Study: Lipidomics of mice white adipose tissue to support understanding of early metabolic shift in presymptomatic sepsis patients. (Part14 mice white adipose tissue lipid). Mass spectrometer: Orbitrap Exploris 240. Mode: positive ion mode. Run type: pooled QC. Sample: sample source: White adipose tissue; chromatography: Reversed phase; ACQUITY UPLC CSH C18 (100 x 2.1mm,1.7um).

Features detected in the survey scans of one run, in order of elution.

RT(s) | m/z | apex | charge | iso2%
380 | 968.260 | 2.8e6 | 1 | 81
380 | 729.122 | 1.5e6 | 1 | 51
380 | 411.383 | 5.9e5 | - | -
381 | 819.172 | 5.7e6 | - | -
381 | 820.173 | 4.9e6 | 1 | 40
381 | 865.229 | 2.5e6 | 1 | 51
381 | 801.161 | 2.1e6 | 1 | 64
381 | 726.531 | 1.6e6 | 1 | -
381 | 841.154 | 1.5e6 | - | -
381 | 622.504 | 1.4e6 | 1 | -
381 | 842.153 | 1.3e6 | 1 | 42
381 | 790.574 | 1.2e6 | 1 | -
381 | 681.473 | 1.1e6 | 1 | -
381 | 879.243 | 9.6e5 | 1 | 46
381 | 926.253 | 6.3e5 | 1 | 71
381 | 933.128 | 5.5e5 | 1 | 74
381 | 864.228 | 2.9e6 | - | -
381 | 940.228 | 1.6e6 | 1 | 65
381 | 857.129 | 1.0e6 | 1 | 75
381 | 678.567 | 8.8e5 | 1 | -
381 | 630.190 | 5.7e5 | 1 | -
382 | 508.473 | 1.7e6 | 1 | -
382 | 878.243 | 1.0e6 | - | -
382 | 526.483 | 9.4e5 | 1 | -
382 | 954.241 | 8.7e5 | 1 | 96
382 | 544.472 | 8.2e5 | 1 | -
382 | 629.193 | 6.7e5 | - | -
383 | 730.208 | 1.7e6 | 1 | 45
383 | 986.216 | 2.2e6 | 1 | 81
383 | 600.536 | 8.4e5 | 1 | -
383 | 911.219 | 6.3e5 | - | -
384 | 714.507 | 1.3e6 | 1 | 14
384 | 648.254 | 8.2e5 | 1 | 36
385 | 646.505 | 1.1e6 | 1 | -
385 | 702.568 | 1.0e6 | 1 | -
385 | 620.465 | 8.6e5 | 1 | -
386 | 654.247 | 2.5e6 | 1 | 38
386 | 450.431 | 8.8e5 | 1 | -
386 | 521.137 | 7.3e5 | - | -
386 | 647.145 | 6.3e5 | 1 | 55
387 | 522.151 | 1.0e6 | - | -
388 | 446.121 | 7.3e5 | - | -
388 | 788.232 | 6.5e5 | - | -
388 | 519.139 | 2.4e6 | 1 | -
388 | 743.173 | 6.2e5 | - | -
388 | 744.174 | 5.6e5 | 1 | -
389 | 892.257 | 2.6e6 | 1 | 68
389 | 780.229 | 8.4e5 | - | -
390 | 445.120 | 2.2e6 | - | -
390 | 764.522 | 9.6e5 | - | -
390 | 536.504 | 7.7e5 | 1 | -
390 | 740.559 | 3.0e6 | 1 | -
391 | 758.276 | 4.6e6 | 1 | 64
391 | 593.158 | 1.7e6 | 1 | -
391 | 477.430 | 1.6e6 | 1 | -
391 | 735.241 | 1.3e6 | - | -
391 | 203.081 | 8.6e5 | - | -
392 | 475.003 | 3.6e6 | 1 | 29
392 | 550.520 | 3.5e6 | 1 | -
392 | 709.208 | 1.8e6 | - | -
392 | 522.488 | 1.6e6 | 1 | -
392 | 499.412 | 1.3e6 | - | -
392 | 668.139 | 6.0e5 | - | -
392 | 765.524 | 5.6e5 | - | -
392 | 655.195 | 3.7e6 | 1 | 47
392 | 703.150 | 2.3e6 | - | -
392 | 769.140 | 2.2e6 | 1 | 48
392 | 716.229 | 2.0e6 | 1 | 41
392 | 203.086 | 1.9e6 | - | -
392 | 704.148 | 1.8e6 | - | -
392 | 727.234 | 1.3e6 | - | -
392 | 684.203 | 1.2e6 | - | -
392 | 791.122 | 7.2e5 | 1 | -
392 | 798.157 | 5.6e5 | - | -
393 | 202.078 | 6.8e6 | - | -
393 | 832.584 | 1.8e6 | 1 | -
393 | 359.029 | 1.0e6 | - | -
394 | 612.164 | 2.0e6 | 1 | 52
394 | 523.097 | 1.1e6 | 1 | -
394 | 882.602 | 5.7e5 | - | -
396 | 759.592 | 4.4e6 | 1 | 24
396 | 764.560 | 2.4e6 | 1 | -
396 | 570.548 | 2.2e6 | 1 | -
396 | 688.527 | 2.2e6 | 1 | -
396 | 742.563 | 1.3e6 | 1 | -
397 | 746.512 | 5.7e6 | 1 | -
397 | 369.352 | 3.8e6 | 1 | -
397 | 794.570 | 1.7e6 | 1 | -
397 | 636.520 | 1.2e6 | 1 | -
397 | 706.539 | 1.1e6 | 1 | -
397 | 881.283 | 8.0e5 | 1 | -
397 | 790.535 | 5.8e5 | 1 | -
398 | 776.559 | 2.3e6 | 1 | -
398 | 714.506 | 6.3e5 | 1 | -
398 | 730.538 | 1.1e6 | - | -
398 | 736.585 | 1.1e6 | 1 | -
398 | 973.165 | 8.7e5 | 1 | -
398 | 778.533 | 8.0e5 | - | -
398 | 700.492 | 5.9e5 | - | -
398 | 708.497 | 5.5e5 | - | -
398 | 722.570 | 5.5e5 | - | -
399 | 766.574 | 5.1e6 | 1 | 10
399 | 972.164 | 8.8e5 | - | -
399 | 371.264 | 9.3e5 | 2 | -
399 | 780.552 | 6.0e5 | 1 | -
400 | 904.591 | 9.1e5 | 1 | -
400 | 722.512 | 9.1e5 | - | -
400 | 892.301 | 8.1e5 | 1 | 69
400 | 878.576 | 7.9e5 | 1 | -
400 | 659.491 | 7.0e5 | 2 | -
401 | 986.216 | 1.6e6 | 1 | 83
401 | 1000.268 | 2.9e6 | 1 | 91
401 | 716.558 | 2.0e6 | 1 | -
401 | 750.565 | 1.4e6 | 1 | -
401 | 629.195 | 8.2e5 | - | -
401 | 718.479 | 7.8e5 | 1 | -
402 | 725.557 | 3.5e6 | 1 | 11
402 | 451.415 | 7.5e5 | 1 | -
403 | 928.591 | 1.7e6 | 1 | 19
403 | 494.457 | 1.4e6 | 1 | -
403 | 1004.266 | 8.9e5 | - | -
403 | 787.528 | 5.4e5 | 1 | -
404 | 714.543 | 3.3e6 | - | -
405 | 801.162 | 1.4e6 | 1 | 73
405 | 857.129 | 6.2e5 | 1 | -
406 | 892.257 | 1.6e6 | 1 | 72
406 | 715.546 | 1.6e6 | - | -
406 | 580.192 | 6.0e5 | 1 | 34
406 | 841.153 | 5.6e5 | 1 | 69
407 | 864.230 | 3.1e6 | 1 | 67
407 | 520.225 | 2.1e6 | 1 | 27
407 | 594.473 | 2.0e6 | 1 | -
407 | 893.192 | 8.5e5 | 1 | 73
407 | 622.504 | 7.3e5 | 1 | -
407 | 640.231 | 5.3e6 | 1 | 43
407 | 740.522 | 2.4e6 | 1 | -
407 | 828.552 | 1.4e6 | 1 | 21
407 | 638.536 | 1.4e6 | 1 | -
407 | 599.428 | 9.6e5 | 1 | -
407 | 878.243 | 9.2e5 | 1 | 66
407 | 615.403 | 6.4e5 | 1 | -
407 | 666.567 | 5.9e5 | 1 | -
408 | 694.598 | 8.7e5 | 1 | -
408 | 650.536 | 6.7e5 | - | -
408 | 643.491 | 5.8e5 | 1 | -
409 | 917.149 | 6.7e5 | - | -
411 | 940.228 | 4.3e6 | 1 | 75
411 | 910.218 | 3.0e6 | 1 | -
411 | 918.146 | 7.2e5 | 1 | -
411 | 954.244 | 1.6e6 | 1 | 81
412 | 968.259 | 3.8e6 | 1 | 81
412 | 933.126 | 9.1e5 | 1 | 80
413 | 812.323 | 9.6e5 | 1 | 55
413 | 477.430 | 9.1e5 | - | -
413 | 692.583 | 5.7e5 | 1 | -
414 | 1164.137 | 1.4e6 | 1 | -
414 | 522.488 | 5.6e5 | 1 | -
416 | 722.512 | 1.4e6 | - | -
417 | 760.201 | 3.4e6 | 1 | 60
417 | 788.233 | 6.5e5 | 1 | 62
418 | 738.647 | 6.9e6 | 1 | 11
418 | 833.589 | 4.4e6 | 1 | 7
418 | 1014.248 | 6.1e5 | 1 | 83
418 | 1000.268 | 1.5e6 | 1 | 91
419 | 1074.287 | 9.2e5 | 1 | 98
419 | 875.181 | 5.4e5 | 1 | 75
420 | 986.216 | 3.3e6 | 1 | 83
420 | 744.554 | 3.1e6 | 1 | 14
420 | 1043.279 | 1.3e6 | 1 | 53
420 | 1042.278 | 1.2e6 | - | -
420 | 694.598 | 7.0e5 | 1 | -
420 | 966.280 | 6.3e5 | 1 | -
421 | 592.494 | 1.2e6 | 1 | 10
422 | 676.552 | 1.1e6 | 1 | 43
422 | 641.418 | 7.9e5 | 1 | 16
422 | 702.542 | 7.4e5 | 1 | -
422 | 662.536 | 5.4e5 | 1 | -
422 | 836.544 | 3.9e6 | 1 | 18
422 | 620.489 | 2.2e6 | 1 | 9
422 | 625.445 | 9.1e5 | 1 | -
422 | 648.521 | 8.2e5 | 1 | -
423 | 686.219 | 3.0e6 | 1 | 50
423 | 729.590 | 8.6e5 | - | -
424 | 580.192 | 6.2e5 | 1 | 30
425 | 858.600 | 5.5e5 | 1 | -
426 | 1060.233 | 6.3e5 | 1 | -
426 | 747.188 | 8.9e5 | 1 | -
426 | 804.267 | 5.6e5 | - | -
427 | 646.478 | 5.6e5 | - | -
428 | 672.496 | 1.4e6 | - | -
428 | 752.560 | 9.1e5 | - | -
429 | 786.311 | 5.6e6 | 1 | 55
429 | 754.534 | 3.6e6 | 1 | -
429 | 528.499 | 7.8e5 | - | -
429 | 866.226 | 7.5e5 | - | -
429 | 760.272 | 6.7e5 | - | -
429 | 285.010 | 6.6e5 | - | -
429 | 790.300 | 5.8e5 | - | -
430 | 202.078 | 7.1e6 | 1 | -
430 | 800.322 | 6.3e6 | 1 | 48
